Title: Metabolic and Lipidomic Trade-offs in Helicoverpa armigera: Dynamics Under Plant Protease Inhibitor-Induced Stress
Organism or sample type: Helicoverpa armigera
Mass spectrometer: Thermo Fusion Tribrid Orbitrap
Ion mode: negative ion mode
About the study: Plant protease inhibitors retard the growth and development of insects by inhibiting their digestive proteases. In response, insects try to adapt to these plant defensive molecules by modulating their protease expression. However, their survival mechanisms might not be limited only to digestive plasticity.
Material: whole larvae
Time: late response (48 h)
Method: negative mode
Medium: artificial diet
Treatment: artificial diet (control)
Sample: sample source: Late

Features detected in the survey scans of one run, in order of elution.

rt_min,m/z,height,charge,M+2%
0.05,392.8954,2.7e4,-,-
0.07,404.8461,5.4e4,-,-
0.07,316.8010,3.4e4,-,-
0.07,482.7888,3.0e4,-,-
0.07,229.8742,2.5e4,-,-
0.07,239.9030,1.8e4,-,-
0.07,285.9085,1.8e4,-,-
0.07,616.7688,1.6e4,-,-
0.09,608.8086,9.0e4,-,-
0.09,316.8744,3.5e4,-,-
0.09,320.8863,2.5e4,-,-
0.13,332.8692,1.5e4,-,-
0.14,456.8613,3.4e4,-,-
0.14,386.8586,1.8e4,-,-
0.16,524.8488,3.2e4,-,-
0.16,592.8363,2.9e4,-,-
0.29,802.8159,1.5e4,-,-
0.31,622.7927,9.0e3,-,-
0.32,350.8429,1.6e4,-,-
0.32,860.8476,9.3e3,-,-
0.36,374.9064,4.6e4,-,-
0.36,724.8727,3.0e4,1,-
0.36,322.9137,2.6e4,-,-
0.36,333.9380,1.4e4,-,-
0.36,554.8054,1.1e4,-,-
0.36,605.8879,1.0e4,-,-
0.36,508.8773,9.6e3,-,-
0.37,367.9064,1.6e4,-,-
0.39,436.8772,1.7e4,-,-
0.39,634.8907,1.1e4,-,-
0.40,650.8683,3.9e4,-,-
0.40,317.9512,1.3e4,-,-
0.40,240.9286,9.6e3,-,-
0.40,282.8556,9.5e3,-,-
0.42,306.9190,4.4e4,-,-
0.42,362.9408,4.1e4,1,-
0.42,310.9309,4.1e4,1,-
0.42,468.8966,3.1e4,-,-
0.42,714.8443,2.0e4,-,-
0.42,504.8645,1.9e4,-,-
0.42,458.8792,1.6e4,-,-
0.42,368.8895,1.5e4,-,-
0.42,418.8304,1.4e4,-,-
0.43,640.8395,1.4e4,-,-
0.43,526.8660,1.1e4,-,-
0.45,442.8939,5.4e4,1,34
0.45,536.8842,3.0e4,-,-
0.45,646.8567,2.8e4,-,-
0.45,458.8887,2.2e4,-,-
0.45,672.8592,1.5e4,-,-
0.45,254.9169,1.4e4,-,-
0.45,376.9034,1.4e4,-,-
0.46,378.9183,8.8e4,1,-
0.46,514.8932,8.0e4,-,-
0.46,510.8813,5.0e4,-,-
0.46,521.9136,1.8e4,-,-
0.46,401.9253,1.7e4,-,-
0.46,786.8432,1.7e4,-,-
0.46,526.8762,1.7e4,-,-
0.46,322.9043,1.6e4,1,-
0.46,708.8272,1.1e4,-,-
0.46,568.8402,1.1e4,-,-
0.46,500.8528,1.1e4,-,-
0.46,782.8318,1.0e4,-,-
0.46,448.8598,9.9e3,-,-
0.47,582.8807,5.8e4,1,-
0.47,656.8852,5.5e4,1,-
0.47,578.8690,4.3e4,1,34
0.47,242.9434,3.1e4,-,-
0.47,604.8718,2.6e4,-,-
0.47,718.8557,2.5e4,1,-
0.47,390.9012,2.5e4,-,-
0.47,238.9316,2.3e4,-,-
0.47,400.9092,2.0e4,-,-
0.47,512.8780,1.9e4,-,-
0.47,430.9282,1.8e4,-,-
0.47,792.8601,1.7e4,-,-
0.47,566.9032,1.5e4,-,-
0.47,469.9128,1.5e4,-,-
0.47,486.8179,1.1e4,-,-
0.47,265.9507,9.2e3,-,-
0.49,446.9058,7.5e4,-,-
0.49,572.8518,1.6e4,-,-
0.49,308.9161,1.4e4,-,-
0.49,648.8531,9.5e3,-,-
0.49,740.8468,9.5e3,-,-
0.49,594.8422,9.4e3,-,-
0.51,260.8736,2.0e4,-,-
0.51,526.8550,1.1e4,-,-
0.51,515.8965,9.9e3,-,-
0.55,379.0832,8.3e4,-,-
0.55,345.0882,5.1e4,-,-
0.55,705.3230,2.4e4,-,-
0.58,549.1686,8.1e4,1,-
0.58,257.0785,7.0e4,-,-
0.58,313.0982,6.2e4,-,-
0.58,477.1264,5.8e4,-,-
0.58,354.1317,5.3e4,-,-
0.58,537.1480,4.0e4,-,-
0.58,293.7856,3.9e4,-,-
0.58,317.0662,3.5e4,-,-
0.58,459.1372,3.5e4,-,-
0.58,454.1955,3.5e4,-,-
0.58,288.1208,3.3e4,-,-
0.58,326.1251,3.3e4,-,-
0.58,290.0888,3.1e4,-,-
0.58,326.1363,2.5e4,-,-
0.58,286.0705,2.5e4,-,-
0.61,299.0989,8.9e4,-,-
0.61,299.0640,8.8e4,-,-
0.61,411.1086,8.7e4,-,-
0.61,308.0993,8.1e4,-,-
0.61,501.1951,7.4e4,1,-
0.61,389.1321,7.3e4,-,-
0.61,299.0778,7.3e4,-,-
0.61,417.1050,7.1e4,-,-
0.61,414.1086,7.0e4,-,-
0.61,402.1652,6.1e4,-,-
0.61,347.1470,5.5e4,-,-
0.61,335.1466,5.2e4,-,-
0.61,327.0939,5.1e4,-,-
0.61,277.1199,5.0e4,-,-
0.61,407.1933,4.9e4,-,-
0.61,475.1470,4.8e4,-,-
0.61,291.7859,4.5e4,-,-
0.61,447.1156,4.2e4,-,-
0.61,345.0832,4.1e4,-,-
0.61,288.0843,3.9e4,-,-
0.61,264.1094,3.9e4,-,-
0.61,460.1477,3.9e4,-,-
0.61,469.1184,3.8e4,-,-
0.61,277.0555,3.6e4,-,-
0.61,294.0837,3.2e4,-,-
0.61,450.2367,3.1e4,-,-
0.61,453.2002,3.1e4,-,-
0.61,258.1465,3.1e4,-,-
0.61,446.2155,3.0e4,-,-
0.61,341.1472,3.0e4,-,-
0.61,278.1252,2.8e4,-,-
0.61,526.2802,2.7e4,-,-
0.61,284.1258,2.7e4,-,-
0.61,512.2704,2.7e4,-,-
0.61,356.1846,2.6e4,-,-
0.61,296.1006,2.6e4,-,-
0.61,458.2158,2.6e4,-,-
0.61,455.2776,2.5e4,-,-
0.61,397.2102,2.4e4,-,-
0.61,467.0316,2.4e4,-,-
0.61,333.1311,2.3e4,-,-
0.61,355.1642,2.3e4,-,-
0.61,284.1370,2.1e4,-,-
0.61,341.1838,2.1e4,-,-
0.61,433.1725,2.1e4,-,-
0.61,551.2852,2.0e4,-,-
0.61,315.1092,1.8e4,-,-
0.61,379.1726,1.8e4,-,-
0.61,418.1841,1.7e4,-,-
0.61,286.1414,1.6e4,-,-
0.64,318.1178,8.4e4,-,-
0.64,349.1620,8.0e4,-,-
0.64,361.1606,8.0e4,-,-
0.64,256.1309,7.3e4,-,-
0.64,332.0161,7.1e4,-,-
0.64,275.1044,7.0e4,-,-
0.64,471.0771,7.0e4,-,-
0.64,327.0244,6.7e4,-,-
0.64,607.2149,6.2e4,-,-
0.64,293.1150,5.8e4,-,-
0.64,494.1685,5.0e4,-,-
0.64,312.0957,4.9e4,-,-
0.64,445.1478,4.9e4,-,-
0.64,338.1730,4.7e4,-,-
0.64,605.1148,4.6e4,-,-
0.64,344.1031,4.4e4,-,-
0.64,477.0219,4.3e4,-,-
0.64,330.0720,4.2e4,-,-
0.64,359.0775,4.1e4,-,-
0.64,284.1622,3.7e4,-,-
0.64,313.1139,3.6e4,-,-
0.64,255.0893,3.5e4,-,-
0.64,452.2432,3.5e4,-,-
0.64,267.1469,3.5e4,-,-
0.64,284.0995,3.4e4,-,-
0.64,385.1407,3.4e4,-,-
0.64,314.1730,3.4e4,-,-
0.64,435.2252,3.2e4,-,-
0.64,376.1023,2.9e4,-,-
0.64,474.1837,2.9e4,-,-
0.64,342.1197,2.7e4,-,-
0.64,270.1466,2.6e4,-,-
0.64,297.1198,2.5e4,-,-
0.64,280.1044,2.4e4,-,-
0.64,326.1732,2.4e4,-,-
0.64,342.1063,2.3e4,-,-
0.64,342.1676,2.1e4,-,-
0.64,291.0993,2.1e4,-,-
0.64,286.1779,2.1e4,-,-
0.64,328.1884,2.0e4,-,-
0.64,324.1571,1.9e4,-,-
0.64,527.0808,1.8e4,-,-
0.64,312.1572,1.8e4,-,-
0.67,253.0935,8.0e4,-,-
0.67,280.9090,7.6e4,-,-
0.67,411.1885,7.2e4,-,-
0.67,267.9638,7.1e4,-,-
0.67,261.1251,6.8e4,-,-
0.67,413.0497,6.6e4,-,-
0.67,458.1682,6.1e4,-,-
0.67,319.1041,5.8e4,-,-
0.67,281.1084,5.4e4,-,-
0.67,505.0995,4.7e4,-,-
0.67,308.0550,4.4e4,-,-
0.67,261.1349,4.4e4,-,-
0.67,268.1045,4.4e4,-,-
0.67,541.2424,4.2e4,-,-
0.67,283.0705,3.8e4,-,-
0.67,258.1829,2.8e4,-,-
0.67,373.1156,2.6e4,-,-
0.67,389.1828,2.0e4,-,-
0.67,278.0888,2.0e4,-,-
0.67,302.0890,2.0e4,-,-
0.67,292.1045,2.0e4,-,-
0.67,283.1042,1.9e4,-,-
0.67,451.1240,1.7e4,-,-
0.70,467.1683,8.5e4,-,-
0.70,389.1099,7.0e4,-,-
0.70,473.3245,6.8e4,-,-
0.70,447.1520,5.7e4,-,-
0.70,459.3089,5.6e4,-,-
0.70,482.1682,4.7e4,-,-
0.70,339.1673,4.2e4,-,-
0.70,395.9878,3.6e4,-,-
0.70,437.2415,3.0e4,-,-
0.70,275.1506,3.0e4,-,-
0.70,307.0942,3.0e4,-,-
0.70,365.1818,2.9e4,-,-
0.70,323.1109,2.8e4,-,-
0.70,437.2040,2.6e4,-,-
0.70,434.2325,2.0e4,-,-
0.70,391.1622,1.9e4,-,-
0.70,352.1627,1.7e4,-,-
0.73,411.2161,7.7e4,1,-
0.73,363.1327,7.0e4,-,-
0.73,333.1560,7.0e4,-,-
0.73,289.1663,6.3e4,-,-
0.73,303.1454,5.9e4,-,-
0.73,449.1312,5.7e4,-,-
0.73,427.1749,5.0e4,-,-
0.73,425.2044,4.4e4,-,-
0.73,312.0263,4.4e4,-,-
0.73,297.1351,4.1e4,-,-
0.73,542.1664,3.9e4,-,-
0.73,432.2617,3.8e4,-,-
0.73,598.2479,3.7e4,-,-
0.73,295.1405,3.6e4,-,-
0.73,407.1849,3.4e4,-,-
0.73,273.1351,3.3e4,-,-
0.73,429.1907,3.3e4,-,-
0.73,291.1820,3.2e4,-,-
0.73,616.2934,3.1e4,-,-
0.73,370.1778,3.0e4,-,-
0.73,328.1290,3.0e4,-,-
0.73,429.1463,3.0e4,-,-
0.73,351.1672,2.9e4,-,-
0.73,353.1834,2.7e4,-,-
0.73,634.3038,2.2e4,-,-
0.73,417.2141,2.1e4,-,-
0.73,287.1507,2.0e4,-,-
0.73,430.2822,1.9e4,-,-
0.73,259.1193,1.7e4,-,-
0.73,417.2504,1.6e4,-,-
0.73,373.1879,1.5e4,-,-
0.73,434.2771,1.4e4,-,-
0.73,505.2678,1.3e4,-,-
0.76,287.1870,8.9e4,-,-
0.76,377.1826,7.1e4,-,-
0.76,416.2664,6.9e4,-,-
0.76,448.2384,6.8e4,1,-
0.76,493.3032,5.5e4,-,-
0.76,319.2133,5.0e4,-,-
0.76,485.3246,4.9e4,-,-
0.76,357.1935,4.8e4,-,-
0.76,462.3085,4.6e4,-,-
0.76,489.2720,4.0e4,-,-
0.76,255.1243,3.9e4,-,-
0.76,367.1979,3.7e4,-,-
0.76,464.2778,3.6e4,-,-
0.76,317.1611,3.4e4,-,-
0.76,357.1339,3.4e4,-,-
0.76,409.1645,3.1e4,-,-
0.76,257.1400,2.7e4,-,-
0.76,486.2699,2.6e4,-,-
0.76,349.1290,2.5e4,-,-
0.76,436.2479,2.4e4,-,-
0.76,398.1324,2.4e4,-,-
0.76,315.1821,2.4e4,-,-
0.76,283.1195,2.2e4,-,-
0.76,375.2030,2.1e4,-,-
0.76,344.2451,2.1e4,-,-
0.76,419.2299,2.0e4,-,-
0.76,387.1674,2.0e4,-,-
0.76,402.2511,1.9e4,-,-
0.76,329.1989,1.7e4,-,-
0.76,337.1276,1.6e4,-,-
0.76,444.2616,1.5e4,-,-
0.76,433.2459,1.4e4,-,-
0.79,941.5142,7.8e4,1,-
0.79,361.2230,7.3e4,-,-
0.79,430.2279,6.3e4,1,-
0.79,331.1398,6.3e4,-,-
0.79,339.1817,6.0e4,-,-
0.79,543.2376,6.0e4,1,-
0.79,431.2595,5.4e4,-,-
0.79,445.2455,5.2e4,-,-
0.79,508.2693,4.5e4,-,-
0.79,431.1620,4.0e4,-,-
0.79,389.2192,4.0e4,-,-
0.79,555.2592,3.8e4,-,-
0.79,420.2978,3.1e4,-,-
0.79,506.2535,2.9e4,-,-
0.79,432.2435,2.9e4,-,-
0.79,401.2191,2.8e4,-,-
0.79,423.2163,2.5e4,-,-
0.79,492.2001,2.5e4,-,-
0.79,462.2876,2.4e4,-,-
0.79,385.2243,2.2e4,-,-
0.79,305.1764,2.2e4,-,-
0.79,283.1557,2.0e4,-,-
0.79,487.2560,1.8e4,-,-
0.79,286.1667,1.7e4,-,-
0.79,389.1746,1.7e4,-,-
0.79,268.1561,1.6e4,-,-
0.79,355.1769,1.5e4,-,-
0.79,285.1713,1.3e4,-,-
0.79,461.2769,1.3e4,-,-
0.82,449.2767,8.4e4,1,-
0.82,363.2393,5.5e4,-,-
0.82,447.2611,5.1e4,-,-
0.82,269.1401,4.5e4,-,-
0.82,408.2531,4.5e4,-,-
0.82,318.1720,4.0e4,1,-
0.82,596.3226,2.6e4,-,-
0.82,375.1667,2.5e4,-,-
0.82,372.2766,2.0e4,-,-
0.82,415.2345,1.8e4,-,-
0.82,410.2500,1.7e4,-,-
0.82,456.2614,1.7e4,-,-
0.82,282.1353,1.6e4,-,-
0.82,387.2394,1.6e4,-,-
0.82,321.1724,1.5e4,-,-
0.82,363.1820,1.2e4,-,-
0.82,411.2030,1.1e4,-,-
0.85,330.2271,8.2e4,-,-
0.85,447.1355,8.0e4,1,-
0.85,643.3359,7.4e4,1,-
0.85,497.2772,7.2e4,1,-
0.85,356.2452,5.7e4,-,-
0.85,494.3143,5.4e4,-,-
0.85,388.2174,5.2e4,-,-
0.85,330.2245,5.1e4,-,-
0.85,397.2715,4.9e4,-,-
0.85,497.1575,4.2e4,-,-
0.85,266.1405,4.0e4,-,-
0.85,702.5190,3.9e4,1,-
0.85,411.1801,3.8e4,-,-
0.85,331.2125,3.7e4,-,-
0.85,403.1670,3.0e4,-,-
0.85,458.2772,2.7e4,-,-
0.85,297.1714,2.6e4,-,-
0.85,721.4325,2.5e4,-,-
0.85,229.1450,2.3e4,-,-
0.85,281.0464,1.9e4,-,-
0.85,507.2818,1.9e4,-,-
0.85,532.2601,1.9e4,-,-
0.85,446.2778,1.8e4,-,-
0.85,509.2978,1.7e4,-,-
0.85,519.2827,1.6e4,-,-
0.85,309.1322,1.6e4,-,-
0.85,475.2566,1.5e4,-,-
0.85,473.2407,1.4e4,-,-
0.85,457.2225,1.3e4,-,-
0.85,354.2297,1.1e4,-,-
0.88,329.2496,5.8e4,-,-
0.88,443.2275,5.6e4,-,-
0.88,559.3870,5.3e4,1,-
0.88,510.2851,4.9e4,1,-
0.88,598.3382,4.8e4,-,-
0.88,530.3715,4.4e4,-,-
0.88,508.3295,4.3e4,1,-
0.88,603.4138,4.2e4,1,-
0.88,522.2601,3.8e4,-,-
0.88,329.2526,3.6e4,-,-
0.88,631.4453,3.2e4,-,-
0.88,653.4288,3.1e4,1,-
0.88,695.4170,2.9e4,-,-
0.88,329.2562,2.6e4,-,-
0.88,373.2238,2.5e4,-,-
0.88,353.1974,2.5e4,-,-
0.88,477.2720,2.4e4,-,-
0.88,269.1763,2.3e4,-,-
